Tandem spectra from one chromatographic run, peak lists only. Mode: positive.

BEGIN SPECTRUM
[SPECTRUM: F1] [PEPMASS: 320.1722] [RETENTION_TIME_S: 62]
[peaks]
140.951 (1000)
202.905 (938)
127.863 (839)
130.882 (738)
166.893 (495)
125.034 (307)
100.934 (303)
135.900 (287)
199.044 (164)
198.932 (144)
220.751 (125)
128.095 (123)
308.935 (123)
263.156 (106)
END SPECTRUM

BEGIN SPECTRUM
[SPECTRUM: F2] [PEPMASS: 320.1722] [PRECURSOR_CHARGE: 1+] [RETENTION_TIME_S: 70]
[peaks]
100.966 (1000)
158.921 (678)
140.927 (475)
130.940 (471)
140.965 (322)
136.068 (241)
303.815 (130)
264.862 (104)
207.138 (96)
166.954 (83)
253.771 (82)
199.247 (81)
END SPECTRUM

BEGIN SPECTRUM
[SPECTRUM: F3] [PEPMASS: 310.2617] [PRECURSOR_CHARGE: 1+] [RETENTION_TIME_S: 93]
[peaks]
139.087 (1000)
110.098 (644)
110.062 (558)
112.070 (387)
140.108 (328)
122.065 (318)
151.082 (313)
196.971 (278)
146.929 (268)
131.009 (217)
113.111 (207)
138.885 (198)
177.881 (182)
112.108 (167)
142.949 (155)
154.106 (127)
178.111 (121)
164.082 (114)
150.975 (105)
202.909 (74)
136.002 (57)
154.136 (55)
197.040 (53)
135.975 (46)
257.202 (46)
258.839 (40)
112.143 (40)
210.015 (40)
END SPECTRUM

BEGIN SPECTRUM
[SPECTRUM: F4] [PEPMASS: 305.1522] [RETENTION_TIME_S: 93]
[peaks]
157.027 (1000)
145.029 (672)
143.011 (472)
140.989 (423)
112.930 (398)
131.003 (348)
178.962 (315)
128.000 (260)
128.997 (258)
102.973 (250)
112.954 (237)
173.092 (197)
147.028 (179)
115.051 (127)
238.076 (118)
137.985 (117)
154.023 (112)
201.059 (111)
155.016 (109)
194.903 (104)
160.048 (95)
153.991 (94)
163.913 (94)
133.007 (71)
145.085 (63)
114.979 (63)
183.166 (63)
186.040 (57)
END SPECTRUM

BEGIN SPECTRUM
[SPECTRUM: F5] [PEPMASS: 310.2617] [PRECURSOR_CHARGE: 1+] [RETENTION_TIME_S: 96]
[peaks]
139.088 (1000)
110.095 (531)
174.941 (482)
122.062 (414)
112.112 (408)
140.099 (393)
148.913 (374)
148.979 (373)
153.104 (372)
105.069 (301)
124.071 (281)
138.084 (190)
129.914 (188)
189.111 (165)
172.992 (141)
113.122 (140)
164.868 (117)
117.059 (110)
152.907 (95)
289.820 (93)
135.112 (92)
150.944 (85)
117.960 (82)
180.839 (75)
139.147 (74)
150.919 (51)
284.961 (39)
299.310 (38)
END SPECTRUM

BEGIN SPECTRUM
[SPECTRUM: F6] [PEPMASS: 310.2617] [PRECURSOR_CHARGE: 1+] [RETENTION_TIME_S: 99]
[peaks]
139.087 (1000)
112.112 (721)
122.057 (425)
110.064 (292)
112.074 (228)
110.092 (184)
124.081 (120)
123.070 (119)
149.098 (109)
153.102 (107)
120.965 (102)
206.828 (90)
156.887 (88)
169.020 (72)
123.108 (60)
151.125 (49)
210.880 (49)
129.144 (45)
132.935 (44)
111.064 (42)
136.092 (40)
150.053 (39)
END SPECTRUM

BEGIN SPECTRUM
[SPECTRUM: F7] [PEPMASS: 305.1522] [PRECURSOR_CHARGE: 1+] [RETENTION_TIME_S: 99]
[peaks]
157.027 (1000)
143.011 (618)
133.007 (534)
145.014 (390)
181.029 (379)
128.998 (372)
153.004 (368)
179.077 (360)
108.047 (342)
183.029 (341)
171.038 (324)
216.823 (295)
129.996 (286)
100.966 (285)
240.852 (280)
147.020 (270)
158.928 (225)
130.990 (210)
144.034 (191)
186.069 (160)
134.003 (139)
168.004 (129)
185.036 (125)
156.026 (118)
189.818 (114)
184.054 (110)
114.978 (110)
141.995 (109)
END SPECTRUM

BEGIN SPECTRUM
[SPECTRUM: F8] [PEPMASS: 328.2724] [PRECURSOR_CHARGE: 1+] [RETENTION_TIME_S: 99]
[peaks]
139.082 (1000)
111.094 (798)
141.044 (778)
130.955 (617)
181.026 (462)
112.897 (436)
121.082 (386)
156.895 (386)
246.994 (376)
172.857 (361)
148.990 (360)
155.025 (346)
127.999 (340)
112.077 (310)
214.824 (281)
112.114 (271)
110.068 (243)
179.088 (207)
211.042 (177)
125.885 (175)
130.987 (174)
164.877 (166)
123.090 (166)
164.911 (136)
177.069 (117)
143.015 (117)
142.917 (101)
276.836 (101)
END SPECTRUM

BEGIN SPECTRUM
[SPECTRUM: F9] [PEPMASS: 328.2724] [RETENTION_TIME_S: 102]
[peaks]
139.087 (1000)
135.095 (489)
130.872 (479)
110.062 (449)
136.058 (402)
168.124 (234)
207.858 (226)
164.085 (224)
122.060 (205)
191.004 (163)
155.121 (116)
289.101 (114)
143.015 (102)
112.107 (85)
140.063 (81)
209.120 (75)
287.710 (71)
316.844 (71)
114.941 (64)
176.950 (64)
292.204 (64)
279.897 (63)
257.955 (63)
264.245 (62)
135.008 (62)
301.108 (62)
END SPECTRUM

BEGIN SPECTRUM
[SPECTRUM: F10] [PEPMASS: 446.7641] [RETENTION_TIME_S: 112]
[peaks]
212.854 (1000)
174.899 (150)
214.849 (125)
234.836 (72)
158.885 (34)
250.801 (33)
END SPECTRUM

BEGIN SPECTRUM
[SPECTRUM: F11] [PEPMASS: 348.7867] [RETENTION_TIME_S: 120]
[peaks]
212.849 (1000)
339.172 (104)
338.329 (50)
212.973 (44)
209.823 (42)
205.797 (42)
157.125 (41)
306.149 (39)
213.089 (38)
342.989 (37)
258.959 (37)
279.152 (36)
187.028 (33)
227.867 (32)
313.945 (32)
END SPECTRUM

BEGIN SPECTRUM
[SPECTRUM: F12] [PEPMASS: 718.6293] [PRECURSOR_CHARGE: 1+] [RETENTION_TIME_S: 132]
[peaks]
212.853 (1000)
330.773 (438)
214.851 (191)
332.772 (134)
174.899 (105)
348.779 (76)
448.701 (65)
370.728 (37)
450.694 (32)
END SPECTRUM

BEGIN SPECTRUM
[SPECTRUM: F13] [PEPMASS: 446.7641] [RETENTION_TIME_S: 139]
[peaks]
212.852 (1000)
214.850 (215)
174.895 (102)
156.883 (80)
176.899 (72)
END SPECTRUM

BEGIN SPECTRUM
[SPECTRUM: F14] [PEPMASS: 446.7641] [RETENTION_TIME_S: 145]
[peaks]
212.851 (1000)
214.844 (195)
112.090 (140)
268.152 (107)
442.964 (90)
194.912 (59)
174.895 (54)
176.889 (36)
115.085 (34)
156.880 (32)
120.083 (31)
END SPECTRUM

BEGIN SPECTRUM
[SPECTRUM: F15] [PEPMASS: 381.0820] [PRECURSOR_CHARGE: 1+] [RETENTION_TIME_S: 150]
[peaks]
202.908 (1000)
112.115 (780)
164.121 (540)
136.035 (445)
152.070 (293)
227.864 (276)
137.058 (250)
212.851 (225)
284.878 (215)
282.873 (212)
335.976 (212)
110.076 (160)
199.053 (125)
372.288 (125)
136.092 (114)
319.223 (113)
291.264 (112)
359.173 (111)
180.142 (98)
309.097 (98)
193.946 (98)
END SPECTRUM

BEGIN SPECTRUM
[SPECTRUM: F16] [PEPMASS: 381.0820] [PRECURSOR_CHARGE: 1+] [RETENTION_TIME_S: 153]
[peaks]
112.112 (1000)
220.921 (667)
202.908 (544)
154.082 (363)
188.078 (295)
136.066 (253)
129.134 (234)
186.916 (232)
316.947 (228)
261.847 (222)
140.953 (183)
275.771 (124)
123.054 (113)
242.910 (83)
221.014 (70)
231.863 (63)
289.022 (62)
155.158 (61)
360.650 (60)
247.267 (56)
356.856 (55)
365.788 (55)
176.837 (54)
136.095 (53)
225.075 (53)
156.842 (48)
334.677 (48)
END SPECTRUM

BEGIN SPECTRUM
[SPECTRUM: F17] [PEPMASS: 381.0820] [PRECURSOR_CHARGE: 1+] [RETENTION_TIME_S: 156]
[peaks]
112.113 (1000)
113.110 (365)
220.916 (331)
125.975 (311)
212.845 (283)
106.055 (255)
232.861 (253)
165.847 (246)
274.935 (238)
150.050 (185)
228.112 (160)
182.957 (152)
110.067 (131)
202.911 (128)
179.220 (122)
186.909 (114)
150.136 (101)
241.840 (93)
306.866 (81)
269.980 (81)
136.061 (81)
125.033 (78)
127.152 (76)
227.919 (73)
151.867 (71)
272.006 (71)
115.889 (63)
END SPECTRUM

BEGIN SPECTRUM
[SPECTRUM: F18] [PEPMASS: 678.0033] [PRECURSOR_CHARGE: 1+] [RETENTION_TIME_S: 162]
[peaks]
330.059 (1000)
216.904 (639)
330.944 (488)
312.054 (383)
368.017 (259)
134.981 (254)
136.063 (220)
282.916 (210)
350.009 (210)
212.853 (187)
339.995 (133)
233.102 (129)
465.990 (128)
332.930 (119)
232.964 (118)
201.038 (112)
232.082 (103)
120.083 (99)
339.240 (94)
582.743 (93)
250.962 (92)
330.789 (91)
351.009 (88)
146.164 (88)
447.986 (84)
313.049 (83)
294.914 (80)
369.036 (80)
END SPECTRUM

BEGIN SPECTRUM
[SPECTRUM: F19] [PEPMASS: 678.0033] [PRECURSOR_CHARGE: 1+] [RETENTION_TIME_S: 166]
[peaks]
330.939 (1000)
330.064 (639)
312.050 (509)
410.910 (432)
136.061 (335)
447.979 (226)
331.056 (174)
349.996 (171)
216.904 (165)
212.858 (144)
232.956 (142)
604.684 (129)
465.993 (107)
250.095 (106)
129.100 (99)
299.894 (96)
352.010 (96)
330.755 (93)
447.277 (93)
368.018 (93)
232.076 (82)
294.918 (80)
483.795 (79)
361.192 (77)
142.070 (77)
174.017 (76)
312.940 (76)
448.662 (65)
END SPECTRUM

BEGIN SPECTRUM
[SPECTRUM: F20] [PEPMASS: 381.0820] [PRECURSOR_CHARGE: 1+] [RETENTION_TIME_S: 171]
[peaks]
220.919 (1000)
112.110 (839)
136.063 (743)
202.912 (713)
152.903 (390)
136.925 (315)
200.924 (253)
232.862 (230)
184.900 (195)
227.873 (187)
214.080 (172)
130.145 (154)
198.955 (147)
268.900 (138)
129.139 (132)
184.932 (126)
245.878 (125)
127.085 (116)
260.859 (115)
189.073 (95)
201.986 (86)
218.864 (86)
119.053 (84)
221.206 (83)
214.139 (79)
219.002 (69)
212.119 (61)
246.036 (58)
END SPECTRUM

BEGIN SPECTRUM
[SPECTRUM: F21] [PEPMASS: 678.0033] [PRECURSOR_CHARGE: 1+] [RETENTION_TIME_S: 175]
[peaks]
330.061 (1000)
410.911 (797)
330.939 (647)
136.060 (484)
312.938 (410)
198.884 (376)
331.061 (334)
174.021 (302)
216.905 (292)
369.016 (249)
350.009 (235)
232.970 (228)
224.116 (202)
312.041 (201)
129.137 (193)
282.923 (191)
447.971 (161)
412.903 (159)
368.012 (151)
341.739 (148)
176.988 (139)
250.095 (134)
167.053 (128)
348.943 (125)
429.725 (122)
214.952 (120)
331.944 (118)
234.904 (118)
END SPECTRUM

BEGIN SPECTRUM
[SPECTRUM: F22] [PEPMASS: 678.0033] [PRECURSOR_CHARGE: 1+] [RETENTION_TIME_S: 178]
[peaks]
330.064 (1000)
312.054 (733)
330.940 (559)
410.906 (387)
520.792 (344)
174.012 (329)
216.908 (314)
332.961 (291)
312.922 (284)
350.007 (274)
244.120 (262)
382.854 (248)
418.930 (217)
368.024 (217)
214.943 (178)
129.131 (146)
282.908 (142)
101.071 (136)
447.989 (101)
434.664 (97)
314.716 (96)
350.996 (96)
250.081 (92)
469.216 (91)
186.082 (88)
270.041 (80)
112.049 (77)
422.806 (69)
END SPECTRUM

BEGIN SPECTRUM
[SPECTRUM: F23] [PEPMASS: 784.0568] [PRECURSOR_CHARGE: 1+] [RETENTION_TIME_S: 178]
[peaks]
330.939 (1000)
340.003 (477)
312.044 (417)
350.003 (354)
368.013 (317)
437.976 (273)
160.075 (251)
330.062 (246)
222.071 (213)
357.022 (206)
136.069 (178)
448.993 (161)
252.012 (153)
341.003 (145)
250.085 (138)
485.920 (132)
651.867 (132)
545.972 (124)
351.995 (117)
455.002 (115)
359.999 (115)
322.048 (113)
476.058 (110)
174.012 (104)
339.007 (100)
232.948 (99)
331.399 (93)
140.070 (89)
END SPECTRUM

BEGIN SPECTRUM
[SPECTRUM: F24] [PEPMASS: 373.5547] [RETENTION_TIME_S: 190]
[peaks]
136.060 (1000)
108.046 (267)
119.035 (163)
137.064 (86)
204.066 (83)
130.065 (66)
120.042 (57)
148.073 (46)
302.036 (43)
160.944 (40)
160.068 (39)
151.066 (39)
132.043 (36)
198.001 (31)
284.041 (30)
END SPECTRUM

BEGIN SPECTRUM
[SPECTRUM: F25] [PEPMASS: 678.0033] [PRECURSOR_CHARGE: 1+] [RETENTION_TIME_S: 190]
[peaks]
312.056 (1000)
330.059 (595)
330.931 (561)
134.989 (329)
216.910 (302)
136.931 (293)
559.339 (288)
350.001 (270)
417.943 (242)
368.023 (219)
323.072 (219)
418.889 (210)
228.889 (173)
624.388 (162)
447.967 (156)
151.077 (139)
174.020 (138)
313.938 (122)
331.072 (115)
449.969 (98)
448.956 (98)
118.054 (94)
461.728 (92)
641.453 (92)
205.182 (86)
232.090 (84)
448.222 (79)
232.963 (78)
END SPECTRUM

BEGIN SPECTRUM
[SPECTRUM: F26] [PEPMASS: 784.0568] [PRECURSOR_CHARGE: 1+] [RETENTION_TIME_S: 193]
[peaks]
330.938 (1000)
178.082 (913)
631.982 (522)
339.989 (518)
447.975 (430)
221.094 (379)
330.064 (347)
368.014 (345)
302.047 (335)
150.083 (323)
222.070 (277)
350.017 (272)
337.993 (268)
528.750 (239)
150.053 (212)
479.984 (205)
243.180 (201)
401.948 (198)
314.923 (194)
250.087 (181)
437.942 (170)
436.961 (156)
130.088 (149)
219.135 (137)
118.055 (135)
369.025 (134)
410.747 (132)
571.068 (130)
END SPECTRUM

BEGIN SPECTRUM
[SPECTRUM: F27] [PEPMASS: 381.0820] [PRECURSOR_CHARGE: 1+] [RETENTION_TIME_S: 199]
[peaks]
220.918 (1000)
103.053 (284)
202.912 (279)
112.114 (239)
208.927 (193)
331.893 (190)
122.949 (138)
150.046 (136)
312.062 (126)
268.986 (112)
202.041 (103)
244.931 (94)
215.863 (80)
233.884 (64)
117.067 (55)
108.041 (51)
300.786 (48)
242.234 (45)
202.960 (41)
103.142 (40)
136.050 (38)
154.967 (37)
286.884 (36)
243.182 (33)
243.013 (32)
END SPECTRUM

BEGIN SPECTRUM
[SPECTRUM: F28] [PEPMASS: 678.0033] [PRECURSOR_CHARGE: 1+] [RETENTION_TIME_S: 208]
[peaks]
330.940 (1000)
465.991 (601)
312.932 (534)
136.062 (476)
370.019 (441)
545.947 (421)
410.896 (306)
350.014 (296)
313.788 (291)
300.895 (276)
216.899 (249)
312.050 (240)
647.388 (238)
558.652 (237)
210.127 (229)
531.991 (229)
193.136 (221)
448.275 (186)
465.766 (166)
350.992 (162)
647.451 (144)
522.770 (139)
370.819 (115)
331.086 (102)
368.030 (93)
368.968 (89)
329.669 (86)
330.063 (86)
END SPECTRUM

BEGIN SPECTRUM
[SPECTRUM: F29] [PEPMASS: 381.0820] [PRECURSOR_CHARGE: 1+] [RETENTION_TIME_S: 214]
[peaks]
220.924 (1000)
136.063 (640)
199.841 (242)
282.881 (213)
150.057 (210)
202.913 (197)
212.040 (147)
134.888 (142)
214.075 (126)
244.911 (104)
190.954 (99)
221.100 (93)
214.865 (83)
107.066 (78)
260.860 (77)
179.075 (50)
128.127 (50)
157.196 (40)
128.102 (39)
216.896 (39)
373.150 (33)
END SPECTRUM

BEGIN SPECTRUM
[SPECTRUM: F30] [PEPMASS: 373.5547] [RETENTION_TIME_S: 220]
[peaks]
136.063 (1000)
108.046 (341)
137.064 (203)
204.064 (116)
119.040 (98)
123.056 (68)
136.927 (65)
302.041 (54)
130.066 (52)
125.078 (52)
112.083 (49)
134.059 (48)
160.066 (46)
240.093 (38)
149.043 (37)
176.088 (37)
246.938 (34)
END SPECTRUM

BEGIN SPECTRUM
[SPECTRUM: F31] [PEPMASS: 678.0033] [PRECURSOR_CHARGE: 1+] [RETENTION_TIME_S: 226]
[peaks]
330.941 (1000)
330.054 (906)
351.944 (718)
481.733 (603)
481.906 (565)
364.908 (519)
268.032 (332)
129.095 (287)
429.959 (278)
136.061 (242)
114.085 (233)
476.900 (228)
129.130 (214)
218.918 (206)
134.984 (201)
643.717 (196)
354.863 (144)
607.794 (143)
284.696 (138)
211.839 (138)
387.914 (126)
481.980 (118)
559.973 (117)
531.250 (117)
312.123 (117)
331.062 (109)
215.080 (108)
291.052 (100)
END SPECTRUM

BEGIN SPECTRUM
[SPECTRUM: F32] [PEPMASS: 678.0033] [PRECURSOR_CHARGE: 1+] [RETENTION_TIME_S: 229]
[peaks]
330.055 (1000)
266.148 (511)
314.066 (487)
447.973 (447)
216.903 (433)
368.009 (395)
101.070 (344)
508.904 (335)
412.855 (327)
301.187 (326)
330.938 (316)
116.069 (307)
148.064 (287)
250.091 (243)
624.701 (243)
312.918 (220)
387.170 (196)
195.108 (186)
183.158 (177)
490.693 (167)
562.705 (166)
567.308 (158)
465.969 (158)
147.109 (145)
411.881 (123)
232.968 (121)
466.007 (112)
553.416 (107)
END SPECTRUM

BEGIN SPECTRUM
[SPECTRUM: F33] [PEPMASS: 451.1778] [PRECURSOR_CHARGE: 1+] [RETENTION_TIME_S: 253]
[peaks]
281.104 (1000)
282.109 (392)
309.133 (389)
266.081 (120)
297.094 (108)
240.096 (103)
136.091 (102)
226.114 (94)
225.106 (87)
277.113 (82)
164.082 (82)
329.079 (78)
265.074 (74)
362.087 (71)
221.075 (70)
104.054 (64)
253.104 (64)
238.087 (63)
282.156 (62)
280.102 (61)
210.093 (58)
434.163 (57)
299.121 (55)
378.867 (55)
266.125 (55)
254.065 (53)
120.047 (53)
268.081 (52)
END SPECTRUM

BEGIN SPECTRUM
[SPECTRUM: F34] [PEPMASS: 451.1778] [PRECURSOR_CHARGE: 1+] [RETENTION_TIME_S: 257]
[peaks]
281.103 (1000)
282.109 (300)
297.095 (284)
309.131 (243)
310.137 (225)
253.095 (172)
390.119 (112)
311.143 (84)
330.076 (82)
294.110 (81)
240.066 (79)
329.071 (73)
209.086 (71)
266.086 (68)
280.976 (67)
212.078 (61)
226.103 (59)
225.126 (58)
325.134 (54)
160.048 (53)
295.134 (51)
120.041 (51)
280.089 (49)
171.073 (48)
227.066 (47)
150.055 (45)
210.101 (45)
183.053 (45)
END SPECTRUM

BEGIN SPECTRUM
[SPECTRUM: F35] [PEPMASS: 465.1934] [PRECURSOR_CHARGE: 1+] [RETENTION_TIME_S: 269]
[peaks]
281.103 (1000)
309.130 (422)
310.144 (411)
283.114 (346)
120.054 (217)
265.104 (176)
269.063 (174)
241.064 (172)
322.821 (167)
297.097 (161)
282.105 (158)
223.067 (152)
253.092 (152)
300.095 (135)
238.084 (120)
390.117 (113)
286.793 (107)
267.073 (106)
311.823 (103)
337.803 (99)
102.987 (97)
164.077 (93)
254.102 (92)
194.855 (89)
278.119 (81)
168.067 (72)
146.056 (69)
417.157 (68)
END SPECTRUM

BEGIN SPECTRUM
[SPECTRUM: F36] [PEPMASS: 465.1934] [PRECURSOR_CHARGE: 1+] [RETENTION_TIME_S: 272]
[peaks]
281.102 (1000)
283.122 (425)
309.134 (425)
295.125 (236)
375.112 (186)
282.107 (181)
160.053 (156)
310.142 (155)
329.079 (127)
131.010 (118)
297.085 (109)
309.830 (104)
136.057 (100)
321.092 (83)
311.147 (77)
189.071 (76)
269.069 (76)
132.078 (73)
350.774 (72)
220.909 (67)
253.109 (62)
176.082 (61)
294.108 (61)
330.853 (60)
137.031 (55)
279.101 (54)
315.096 (53)
263.084 (53)
END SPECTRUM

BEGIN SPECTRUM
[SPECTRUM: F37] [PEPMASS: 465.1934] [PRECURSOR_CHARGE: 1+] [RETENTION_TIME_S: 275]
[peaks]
281.096 (1000)
265.074 (638)
310.143 (583)
283.118 (462)
309.134 (413)
217.097 (408)
390.130 (364)
150.057 (338)
247.034 (277)
282.123 (272)
266.080 (242)
348.833 (213)
358.108 (200)
254.113 (182)
253.099 (177)
129.105 (175)
297.098 (170)
329.040 (153)
110.080 (144)
312.231 (140)
130.093 (128)
237.275 (121)
279.106 (106)
362.863 (106)
238.097 (100)
236.997 (88)
447.181 (78)
340.180 (73)
END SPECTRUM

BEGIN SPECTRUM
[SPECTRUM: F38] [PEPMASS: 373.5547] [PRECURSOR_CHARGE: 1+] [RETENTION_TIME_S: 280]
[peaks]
136.062 (1000)
108.043 (224)
137.064 (128)
119.035 (105)
280.883 (73)
160.058 (69)
176.992 (68)
130.066 (54)
191.083 (45)
149.007 (42)
100.036 (40)
198.881 (39)
106.024 (38)
178.076 (35)
158.067 (34)
163.015 (33)
120.043 (30)
320.046 (30)
END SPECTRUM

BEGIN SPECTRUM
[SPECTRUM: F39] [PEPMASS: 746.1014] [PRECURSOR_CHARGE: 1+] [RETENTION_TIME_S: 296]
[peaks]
302.046 (1000)
136.063 (519)
150.055 (341)
320.053 (230)
204.065 (146)
400.022 (136)
108.048 (133)
577.068 (122)
312.040 (102)
176.993 (101)
303.046 (96)
428.032 (94)
232.084 (79)
478.039 (71)
102.052 (69)
508.007 (67)
178.086 (57)
410.018 (55)
151.058 (44)
321.056 (44)
258.049 (44)
398.000 (37)
122.057 (34)
137.069 (33)
276.068 (31)
312.086 (31)
END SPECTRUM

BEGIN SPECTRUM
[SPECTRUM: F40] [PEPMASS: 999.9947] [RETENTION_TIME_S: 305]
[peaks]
636.799 (1000)
223.089 (374)
615.212 (359)
132.822 (322)
792.968 (213)
866.374 (213)
215.055 (179)
295.856 (178)
772.548 (178)
398.194 (176)
556.819 (176)
597.479 (176)
668.734 (176)
839.575 (176)
601.164 (176)
560.066 (176)
END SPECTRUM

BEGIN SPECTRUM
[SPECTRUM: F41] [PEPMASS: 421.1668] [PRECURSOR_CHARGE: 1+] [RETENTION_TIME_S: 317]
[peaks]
269.102 (1000)
241.107 (532)
255.113 (213)
262.877 (190)
170.073 (176)
136.935 (172)
270.105 (161)
150.055 (132)
102.060 (130)
136.060 (128)
201.121 (117)
292.844 (106)
240.903 (92)
240.061 (90)
216.905 (80)
215.863 (74)
395.248 (70)
363.112 (68)
284.907 (65)
297.134 (57)
269.746 (53)
285.111 (48)
232.874 (42)
152.085 (40)
313.123 (38)
144.027 (37)
282.961 (37)
328.090 (37)
END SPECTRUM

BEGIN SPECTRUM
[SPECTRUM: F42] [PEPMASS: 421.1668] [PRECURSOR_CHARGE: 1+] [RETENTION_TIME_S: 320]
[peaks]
285.097 (1000)
240.068 (821)
269.105 (773)
274.958 (559)
270.110 (488)
241.105 (381)
117.046 (316)
241.068 (310)
199.060 (300)
165.064 (297)
136.066 (286)
198.885 (277)
317.071 (274)
120.045 (272)
135.012 (258)
242.029 (240)
243.124 (231)
212.071 (227)
147.067 (225)
124.075 (219)
222.065 (207)
280.890 (173)
333.052 (171)
421.161 (168)
256.055 (164)
233.841 (157)
152.076 (152)
186.068 (151)
END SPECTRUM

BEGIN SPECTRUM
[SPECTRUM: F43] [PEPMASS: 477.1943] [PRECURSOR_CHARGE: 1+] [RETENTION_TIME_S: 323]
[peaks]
244.856 (1000)
282.106 (435)
310.150 (419)
281.107 (363)
253.112 (267)
327.141 (244)
280.099 (216)
283.107 (216)
349.086 (183)
285.039 (152)
323.130 (151)
351.099 (148)
324.146 (142)
280.894 (136)
255.072 (132)
162.066 (128)
362.830 (120)
347.074 (116)
284.129 (116)
459.182 (116)
460.173 (101)
348.944 (89)
388.104 (85)
274.881 (78)
230.914 (71)
245.043 (70)
204.078 (68)
282.853 (67)
END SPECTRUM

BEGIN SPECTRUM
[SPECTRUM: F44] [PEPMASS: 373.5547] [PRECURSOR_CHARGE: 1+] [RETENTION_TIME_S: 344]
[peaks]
136.062 (1000)
108.045 (265)
109.048 (112)
137.065 (83)
258.865 (74)
119.036 (63)
172.845 (58)
175.060 (53)
178.071 (51)
280.895 (51)
149.001 (44)
125.074 (41)
123.051 (40)
106.027 (38)
124.031 (38)
284.790 (37)
122.056 (36)
105.048 (33)
131.062 (33)
END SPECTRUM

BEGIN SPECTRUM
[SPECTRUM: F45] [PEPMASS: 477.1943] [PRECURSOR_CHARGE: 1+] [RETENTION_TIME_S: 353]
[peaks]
281.103 (1000)
309.135 (491)
297.101 (291)
312.776 (241)
211.095 (230)
282.113 (195)
179.931 (192)
129.100 (191)
108.047 (180)
253.107 (166)
283.093 (150)
251.089 (144)
263.071 (141)
207.085 (141)
120.082 (138)
233.046 (136)
459.183 (130)
238.082 (124)
237.075 (123)
347.076 (98)
300.877 (87)
267.111 (86)
167.124 (75)
326.847 (72)
334.811 (72)
376.127 (69)
338.842 (69)
281.194 (69)
END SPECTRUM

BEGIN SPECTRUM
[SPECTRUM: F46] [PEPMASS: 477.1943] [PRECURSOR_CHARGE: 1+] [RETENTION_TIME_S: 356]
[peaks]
281.103 (1000)
310.140 (433)
309.136 (348)
282.103 (223)
297.100 (192)
375.106 (164)
253.109 (143)
459.182 (105)
210.093 (103)
460.187 (101)
237.083 (77)
221.092 (73)
164.082 (71)
295.125 (60)
217.104 (54)
134.068 (52)
283.115 (49)
461.173 (49)
244.930 (46)
254.112 (45)
278.799 (44)
113.067 (43)
311.158 (41)
280.331 (41)
343.112 (40)
358.120 (39)
280.096 (35)
252.848 (35)
END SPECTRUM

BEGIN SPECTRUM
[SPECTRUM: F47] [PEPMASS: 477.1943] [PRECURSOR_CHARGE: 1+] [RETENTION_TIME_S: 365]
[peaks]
281.106 (1000)
310.142 (360)
309.137 (220)
282.111 (208)
375.112 (162)
283.111 (155)
253.117 (152)
459.183 (133)
298.098 (103)
209.065 (94)
327.143 (88)
280.091 (85)
240.077 (74)
117.015 (71)
311.160 (70)
297.097 (67)
254.110 (66)
221.239 (65)
236.072 (63)
295.115 (63)
216.097 (63)
225.074 (63)
133.040 (57)
293.104 (55)
330.076 (55)
252.105 (45)
265.113 (44)
348.161 (40)
END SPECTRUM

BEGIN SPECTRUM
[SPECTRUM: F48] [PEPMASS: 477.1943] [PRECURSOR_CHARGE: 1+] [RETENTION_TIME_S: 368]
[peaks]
281.105 (1000)
310.136 (333)
297.106 (286)
280.100 (233)
282.113 (208)
309.139 (205)
294.103 (158)
286.035 (115)
119.060 (106)
135.083 (98)
298.105 (90)
324.135 (78)
254.097 (78)
311.139 (77)
461.189 (71)
253.108 (70)
238.091 (69)
209.064 (66)
276.088 (64)
269.061 (64)
212.090 (61)
336.967 (61)
459.183 (56)
460.157 (54)
225.076 (53)
180.083 (51)
345.067 (48)
316.845 (48)
END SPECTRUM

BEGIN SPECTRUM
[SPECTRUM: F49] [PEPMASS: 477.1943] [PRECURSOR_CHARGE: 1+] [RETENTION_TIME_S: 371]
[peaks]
281.106 (1000)
459.173 (792)
310.145 (699)
253.109 (552)
268.128 (474)
297.101 (451)
282.109 (408)
163.095 (366)
309.131 (352)
283.113 (317)
238.879 (306)
384.763 (287)
217.095 (220)
316.826 (188)
284.117 (171)
459.423 (164)
164.087 (160)
366.792 (153)
279.101 (151)
124.079 (139)
141.103 (135)
238.060 (132)
183.149 (124)
251.097 (123)
210.072 (118)
299.106 (114)
236.090 (106)
309.721 (100)
END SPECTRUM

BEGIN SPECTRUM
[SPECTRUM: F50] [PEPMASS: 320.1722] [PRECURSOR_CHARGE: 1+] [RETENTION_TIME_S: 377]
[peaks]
202.905 (1000)
197.866 (408)
184.903 (376)
203.920 (333)
140.959 (314)
115.051 (246)
124.030 (240)
103.960 (221)
159.882 (204)
159.066 (191)
112.897 (182)
142.991 (172)
185.952 (171)
152.892 (118)
102.959 (108)
214.814 (99)
203.210 (99)
203.077 (84)
113.122 (82)
160.958 (81)
101.947 (72)
160.980 (72)
220.921 (63)
182.934 (63)
200.948 (63)
229.078 (55)
194.034 (47)
198.037 (46)
END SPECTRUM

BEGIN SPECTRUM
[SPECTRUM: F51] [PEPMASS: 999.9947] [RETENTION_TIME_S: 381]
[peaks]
486.820 (1000)
805.967 (164)
261.143 (153)
940.375 (137)
709.789 (136)
803.205 (62)
136.086 (62)
265.811 (49)
923.482 (44)
913.153 (42)
890.568 (41)
911.462 (41)
305.746 (36)
464.242 (34)
373.040 (34)
464.042 (34)
479.071 (34)
918.041 (34)
852.880 (34)
978.103 (34)
267.082 (34)
END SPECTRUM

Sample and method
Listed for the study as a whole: mouse, rat, dog, Homo sapiens
Acquired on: 6530 QTOF
Material: liver microsomes
Time: 4 hours
Dataset: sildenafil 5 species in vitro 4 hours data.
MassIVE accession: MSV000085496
